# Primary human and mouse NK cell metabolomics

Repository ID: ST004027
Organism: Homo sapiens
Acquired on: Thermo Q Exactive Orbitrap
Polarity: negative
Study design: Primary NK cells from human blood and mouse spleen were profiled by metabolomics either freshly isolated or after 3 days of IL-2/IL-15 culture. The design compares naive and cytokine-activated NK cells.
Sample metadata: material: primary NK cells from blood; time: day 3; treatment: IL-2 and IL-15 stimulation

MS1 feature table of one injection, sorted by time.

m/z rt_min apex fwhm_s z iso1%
204.078 5.10 1.9e4 16 - -
261.040 5.10 1.7e4 13 - -
270.100 5.16 2.3e5 49 1 11
505.129 5.16 7.7e4 19 1 24
452.064 5.16 5.6e4 39 - -
232.019 5.16 5.6e4 45 - -
565.192 5.16 5.2e4 16 1 23
165.989 5.16 4.0e4 55 - -
142.064 5.16 3.8e4 16 - -
208.006 5.16 2.1e4 32 - -
383.042 5.16 1.8e4 26 - -
317.005 5.16 1.4e4 45 - -
249.963 5.16 1.2e4 35 - -
254.014 5.21 9.7e4 19 - -
183.991 5.21 5.4e4 39 - -
295.023 5.21 3.9e4 23 - -
236.003 5.21 3.2e4 26 - -
716.215 5.21 2.3e4 16 - -
424.065 5.27 2.3e5 10 - -
217.081 5.27 2.0e5 10 - -
295.032 5.27 2.0e5 10 - -
490.145 5.27 1.9e5 10 1 14
82.028 5.27 1.6e5 13 - -
641.169 5.27 1.1e5 13 1 33
185.055 5.27 1.1e5 10 - -
181.035 5.27 7.2e4 10 - -
732.129 5.27 7.0e4 10 - -
327.995 5.27 6.8e4 20 - -
349.123 5.27 5.8e4 26 - -
168.013 5.27 5.7e4 42 - -
446.056 5.27 5.1e4 10 - -
792.190 5.27 4.2e4 13 - -
209.948 5.27 4.1e4 13 - -
597.078 5.27 3.6e4 10 - -
155.081 5.27 3.3e4 16 - -
405.972 5.27 3.1e4 26 - -
118.039 5.27 3.0e4 39 - -
196.096 5.27 2.2e4 26 - -
250.017 5.27 2.0e4 29 - -
550.207 5.27 1.9e4 45 - -
316.149 5.32 1.4e5 13 - -
116.034 5.32 1.4e5 10 - -
126.018 5.32 1.1e5 10 - -
163.059 5.32 1.1e5 26 - -
273.075 5.32 1.0e5 13 - -
235.071 5.32 9.6e4 16 - -
122.974 5.32 6.8e4 49 - -
102.018 5.32 6.3e4 16 - -
242.077 5.32 3.5e4 23 - -
180.051 5.32 2.6e4 13 - -
137.023 5.32 2.6e4 16 - -
110.938 5.32 2.4e4 71 - -
170.044 5.32 2.2e4 30 - -
158.059 5.32 2.0e4 23 - -
140.033 5.32 1.8e4 29 - -
169.122 5.32 1.2e4 42 - -
109.028 5.32 1.1e4 42 - -
185.116 5.32 1.1e4 42 - -
75.007 5.38 1.0e5 16 - -
161.007 5.38 7.8e4 20 - -
241.118 5.38 3.5e4 13 - -
155.044 5.38 2.5e4 20 - -
199.132 5.38 9.2e3 20 - -
243.061 5.43 1.8e5 20 1 10
281.110 5.43 7.0e4 20 - -
242.042 5.43 3.7e4 10 - -
303.092 5.43 2.5e4 13 - -
206.948 5.43 1.7e4 26 - -
209.089 5.43 1.5e4 26 - -
255.086 5.43 1.4e4 19 - -
180.956 5.43 1.3e4 19 - -
140.964 5.43 1.2e4 23 - -
244.904 5.43 1.1e4 23 - -
334.894 5.43 1.1e4 19 - -
110.071 5.43 8.7e3 23 - -
113.034 5.49 1.3e5 13 - -
157.024 5.49 1.0e5 13 - -
312.009 5.49 6.8e4 26 - -
150.040 5.49 6.1e4 20 - -
377.140 5.49 4.8e4 39 - -
192.051 5.49 4.3e4 13 - -
270.058 5.49 4.1e4 13 - -
116.074 5.49 3.5e4 19 - -
377.981 5.49 3.4e4 26 - -
166.045 5.49 2.9e4 42 - -
321.010 5.49 2.5e4 23 - -
293.113 5.49 2.3e4 13 - -
140.976 5.49 2.2e4 26 - -
231.040 5.49 1.6e4 23 - -
172.022 5.49 1.4e4 13 - -
417.973 5.49 1.4e4 23 - -
461.060 5.49 1.1e4 26 - -
144.044 5.49 1.1e4 26 - -
255.038 5.49 1.0e4 23 - -
138.940 5.49 1.0e4 23 - -
235.132 5.49 1.0e4 20 - -
470.006 5.49 8.6e3 16 - -
255.131 5.54 1.4e5 16 - -
171.064 5.54 9.4e4 23 - -
228.930 5.54 6.5e4 26 - -
174.029 5.54 6.3e4 16 - -
355.096 5.54 5.3e4 29 - -
127.075 5.54 5.3e4 26 - -
79.955 5.54 5.0e4 84 - -
327.158 5.54 3.5e4 16 - -
144.065 5.54 3.4e4 19 - -
280.901 5.54 2.5e4 29 - -
117.067 5.54 2.5e4 13 - -
108.019 5.54 2.3e4 19 - -
217.106 5.54 2.2e4 26 - -
320.894 5.54 2.2e4 26 - -
298.912 5.54 2.0e4 26 - -
395.088 5.54 1.9e4 26 - -
155.945 5.54 1.4e4 58 - -
212.999 5.54 1.4e4 13 - -
222.913 5.54 1.4e4 23 - -
156.953 5.54 1.3e4 26 - -
367.137 5.54 1.2e4 13 - -
134.912 5.54 1.1e4 33 - -
134.971 5.54 1.0e4 23 - -
169.052 5.54 9.2e3 19 - -
192.101 5.54 8.1e3 20 - -
78.957 5.54 8.0e3 13 - -
122.966 5.59 7.9e4 42 - -
116.066 5.59 4.8e4 16 - -
290.028 5.59 2.4e4 29 - -
294.902 5.59 2.2e4 23 - -
417.177 5.59 2.0e4 29 - -
170.831 5.59 2.0e4 23 - -
221.080 5.59 1.9e4 13 - -
156.941 5.59 1.8e4 26 - -
157.060 5.59 1.7e4 13 - -
168.834 5.59 1.6e4 19 - -
172.828 5.59 1.3e4 16 - -
240.869 5.59 1.1e4 26 - -
207.137 5.59 1.0e4 26 - -
111.055 5.59 8.5e3 16 - -
206.045 5.65 1.3e5 33 - -
188.938 5.65 8.2e4 29 - -
256.058 5.65 8.2e4 29 - -
215.046 5.65 7.9e4 33 - -
224.011 5.65 4.6e4 29 - -
258.055 5.65 2.6e4 35 - -
204.912 5.65 2.3e4 26 - -
220.081 5.65 2.3e4 16 - -
179.042 5.65 2.0e4 13 - -
171.958 5.65 1.4e4 26 - -
329.975 5.65 1.3e4 20 - -
250.035 5.65 1.3e4 26 - -
392.029 5.65 1.2e4 23 - -
154.958 5.65 9.5e3 19 - -
117.054 5.65 9.0e3 26 - -
172.013 5.70 8.3e4 16 - -
125.095 5.70 5.8e4 26 - -
162.959 5.70 4.3e4 26 - -
272.017 5.70 3.7e4 29 - -
209.078 5.70 3.2e4 16 - -
220.935 5.70 3.2e4 32 - -
325.983 5.70 3.0e4 13 - -
154.047 5.70 2.4e4 19 - -
248.972 5.70 8.6e3 16 - -
251.100 5.75 1.6e5 16 - -
325.142 5.75 4.7e4 16 - -
440.260 5.75 2.0e4 13 - -
151.059 5.81 1.1e5 20 - -
152.000 5.81 7.2e4 13 - -
134.893 5.81 6.4e4 52 - -
132.028 5.81 4.5e4 16 - -
168.032 5.81 3.4e4 13 - -
282.083 5.81 2.3e4 20 - -
217.081 5.81 2.3e4 23 - -
136.890 5.81 2.1e4 52 - -
122.023 5.81 1.0e4 26 - -
184.006 5.86 6.9e4 19 - -
168.076 5.86 5.7e4 16 - -
210.930 5.86 3.8e4 32 - -
260.006 5.86 3.5e4 13 - -
339.094 5.86 3.0e4 16 - -
114.058 5.86 2.9e4 16 - -
286.910 5.86 2.3e4 39 - -
115.051 5.86 1.7e4 13 - -
108.044 5.86 1.0e4 62 - -
246.056 5.91 1.4e5 35 - -
149.044 5.91 1.0e5 19 - -
208.933 5.91 8.7e4 19 - -
196.063 5.91 7.5e4 39 - -
187.107 5.91 7.0e4 16 - -
441.078 5.91 6.1e4 13 - -
218.021 5.91 6.1e4 19 - -
413.134 5.91 6.0e4 23 - -
356.073 5.91 5.8e4 16 - -
249.108 5.91 5.7e4 19 - -
211.082 5.91 5.4e4 16 - -
449.110 5.91 5.0e4 16 - -
248.052 5.91 5.0e4 35 - -
175.071 5.91 3.9e4 16 - -
372.968 5.91 3.5e4 19 - -
285.084 5.91 3.1e4 16 - -
401.154 5.91 3.0e4 16 - -
602.238 5.91 2.9e4 19 - -
300.024 5.91 2.7e4 13 - -
232.027 5.91 2.6e4 19 - -
235.169 5.91 2.4e4 78 - -
372.152 5.91 2.0e4 19 - -
198.087 5.91 1.7e4 29 - -
177.039 5.91 1.6e4 26 - -
819.242 5.91 1.6e4 13 - -
491.986 5.91 1.6e4 35 - -
191.054 5.91 1.5e4 13 - -
304.235 5.91 1.0e4 62 - -
399.094 5.97 2.2e5 13 1 22
252.086 5.97 2.0e5 16 - -
119.048 5.97 1.9e5 16 - -
139.005 5.97 1.8e5 29 - -
245.042 5.97 1.7e5 19 - -
154.946 5.97 1.7e5 62 - -
194.904 5.97 1.6e5 52 - -
232.923 5.97 1.4e5 19 - -
212.022 5.97 1.1e5 16 - -
300.038 5.97 8.5e4 29 - -
206.029 5.97 8.3e4 23 - -
608.158 5.97 7.8e4 13 1 25
789.230 5.97 7.6e4 13 - -
294.992 5.97 7.4e4 22 - -
421.077 5.97 6.5e4 16 - -
181.062 5.97 6.4e4 16 - -
564.180 5.97 5.9e4 13 - -
797.262 5.97 5.6e4 13 1 49
362.016 5.97 5.6e4 13 - -
120.065 5.97 5.5e4 16 - -
107.049 5.97 5.1e4 19 - -
545.172 5.97 4.8e4 13 - -
616.190 5.97 4.1e4 19 - -
216.086 5.97 3.8e4 19 - -
336.897 5.97 3.6e4 22 - -
134.059 5.97 3.5e4 19 - -
430.180 5.97 3.4e4 13 - -
136.941 5.97 3.2e4 113 - -
236.022 5.97 3.1e4 19 - -
195.904 5.97 3.0e4 19 - -
215.066 5.97 2.9e4 13 - -
249.980 5.97 2.8e4 13 - -
331.089 5.97 2.7e4 16 - -
630.140 5.97 2.6e4 13 - -
406.900 5.97 2.5e4 16 - -
233.923 5.97 2.5e4 23 - -
811.212 5.97 2.4e4 13 - -
173.956 5.97 2.4e4 58 - -
171.076 5.97 2.3e4 16 - -
205.081 5.97 2.3e4 16 - -
372.091 5.97 2.3e4 13 - -
272.882 5.97 2.3e4 22 - -
383.997 5.97 2.3e4 16 - -
239.058 5.97 2.2e4 74 - -
168.080 5.97 2.2e4 74 - -
174.953 5.97 2.2e4 49 - -
387.992 5.97 2.1e4 22 - -
74.989 5.97 2.1e4 74 - -
114.935 5.97 2.0e4 62 - -
805.292 5.97 2.0e4 13 - -
156.076 5.97 2.0e4 13 - -
292.890 5.97 2.0e4 16 - -
170.117 5.97 1.9e4 68 - -
136.075 5.97 1.9e4 16 - -
282.097 5.97 1.8e4 16 - -
166.016 5.97 1.8e4 32 - -
253.996 5.97 1.8e4 19 - -
125.899 5.97 1.7e4 39 - -
184.107 5.97 1.7e4 62 - -
141.065 5.97 1.6e4 127 - -
77.968 5.97 1.6e4 65 - -
241.070 5.97 1.5e4 65 - -
99.924 5.97 1.5e4 58 - -
174.075 5.97 1.5e4 23 - -
141.073 5.97 1.4e4 22 - -
186.076 5.97 1.2e4 48 - -
207.049 5.97 1.2e4 45 - -
172.060 5.97 1.1e4 45 - -
259.919 5.97 1.1e4 42 - -
369.108 6.02 1.3e5 26 1 14
427.083 6.02 1.1e5 19 1 20
784.145 6.02 8.8e4 13 - -
251.040 6.02 5.9e4 26 - -
267.071 6.02 3.9e4 19 - -
420.142 6.02 3.7e4 19 - -
220.045 6.02 3.7e4 16 - -
260.037 6.02 3.4e4 19 - -
445.096 6.02 3.3e4 13 - -
467.076 6.02 2.9e4 19 - -
214.070 6.02 2.2e4 16 - -
96.958 6.02 2.2e4 23 - -
423.100 6.02 2.1e4 13 - -
258.014 6.02 2.0e4 19 - -
209.065 6.02 2.0e4 13 - -
246.108 6.02 1.9e4 16 - -
273.075 6.02 1.7e4 13 - -
291.032 6.02 1.6e4 19 - -
274.068 6.02 1.5e4 19 - -
301.994 6.02 1.4e4 19 - -
172.096 6.02 1.4e4 58 - -
146.986 6.02 1.3e4 62 - -
103.997 6.02 1.1e4 62 - -
308.011 6.07 9.9e4 26 - -
361.005 6.07 8.1e4 19 - -
360.128 6.07 7.5e4 13 - -
135.043 6.07 7.5e4 76 - -
391.090 6.07 5.9e4 26 - -
348.003 6.07 2.9e4 23 - -
326.009 6.07 2.3e4 19 - -
323.985 6.07 1.7e4 19 - -
125.023 6.07 1.1e4 49 - -
283.028 6.13 9.2e4 23 - -
137.985 6.13 3.2e4 19 - -
283.067 6.13 3.0e4 17 - -
280.901 6.13 1.5e4 16 - -
298.912 6.13 1.4e4 16 - -
367.103 6.18 1.7e5 16 1 15
188.938 6.18 6.9e4 23 - -
100.984 6.18 6.1e4 276 - -
366.107 6.18 4.8e4 16 - -
312.010 6.18 3.9e4 20 - -
162.959 6.18 3.3e4 20 - -
355.096 6.18 2.8e4 16 - -
282.032 6.18 1.9e4 17 - -
140.976 6.18 1.8e4 20 - -
379.066 6.18 1.8e4 16 - -
377.981 6.18 1.7e4 17 - -
204.912 6.18 1.6e4 20 - -
349.159 6.18 1.6e4 13 - -
154.958 6.18 1.0e4 17 - -
228.930 6.24 5.1e4 20 - -
90.970 6.24 4.6e4 130 - -
272.017 6.24 2.4e4 20 - -
253.091 6.24 2.2e4 32 - -
156.941 6.24 2.0e4 23 - -
74.992 6.24 1.8e4 71 - -
222.913 6.24 1.7e4 17 - -
294.902 6.24 1.7e4 17 - -
180.956 6.24 1.6e4 20 - -
140.964 6.24 1.6e4 20 - -
290.028 6.24 1.2e4 17 - -
150.015 6.24 1.1e4 13 - -
328.923 6.24 1.1e4 29 - -
186.019 6.29 1.7e5 13 - -
344.100 6.29 1.2e5 13 - -
204.029 6.29 9.5e4 13 - -
353.080 6.29 8.5e4 13 - -
375.124 6.29 7.1e4 17 - -
200.055 6.29 6.2e4 17 - -
338.002 6.29 5.7e4 13 - -
378.132 6.29 5.1e4 13 - -
326.090 6.29 4.7e4 13 - -
258.040 6.29 3.7e4 13 - -
309.994 6.29 3.3e4 13 - -
249.015 6.29 3.2e4 17 - -
294.063 6.29 2.7e4 13 - -
169.987 6.29 2.6e4 13 - -
291.983 6.29 2.3e4 13 - -
241.093 6.29 2.0e4 16 - -
459.044 6.29 2.0e4 13 - -
137.034 6.29 1.1e4 13 - -
221.996 6.35 1.3e5 13 - -
166.033 6.35 9.7e4 13 - -
346.115 6.35 7.7e4 10 - -
223.993 6.35 5.0e4 10 - -
243.061 6.35 4.4e4 16 - -
173.091 6.35 3.3e4 19 - -
149.013 6.35 2.6e4 13 - -
322.056 6.35 2.0e4 13 - -
97.028 6.35 9.8e3 16 - -
203.052 6.40 1.8e5 19 - -
270.944 6.40 1.6e5 13 - -
272.942 6.40 1.6e5 13 - -
163.023 6.40 1.2e5 29 - -
103.002 6.40 8.4e4 29 - -
189.001 6.40 6.8e4 13 - -
267.095 6.40 5.5e4 13 - -
383.112 6.40 3.9e4 13 - -
204.086 6.40 3.2e4 19 - -
111.043 6.40 1.2e4 20 - -
262.994 6.46 9.5e4 13 - -
260.996 6.46 9.2e4 13 - -
224.011 6.46 7.4e4 13 - -
163.059 6.46 5.2e4 22 - -
355.103 6.51 2.0e5 9 - -
124.013 6.51 1.6e5 13 - -
370.138 6.51 9.3e4 16 - -
166.012 6.51 9.1e4 16 - -
322.081 6.51 6.8e4 16 - -
359.046 6.51 5.4e4 9 - -
135.022 6.51 4.0e4 16 - -
436.108 6.51 2.3e4 13 - -
136.890 6.56 2.3e5 26 - -
226.011 6.56 2.0e5 29 - -
117.018 6.56 1.9e5 22 - -
208.984 6.56 1.9e5 29 - -
168.834 6.56 1.6e5 26 - -
238.006 6.56 1.6e5 12 - -
369.118 6.56 1.3e5 28 - -
172.828 6.56 1.3e5 26 - -
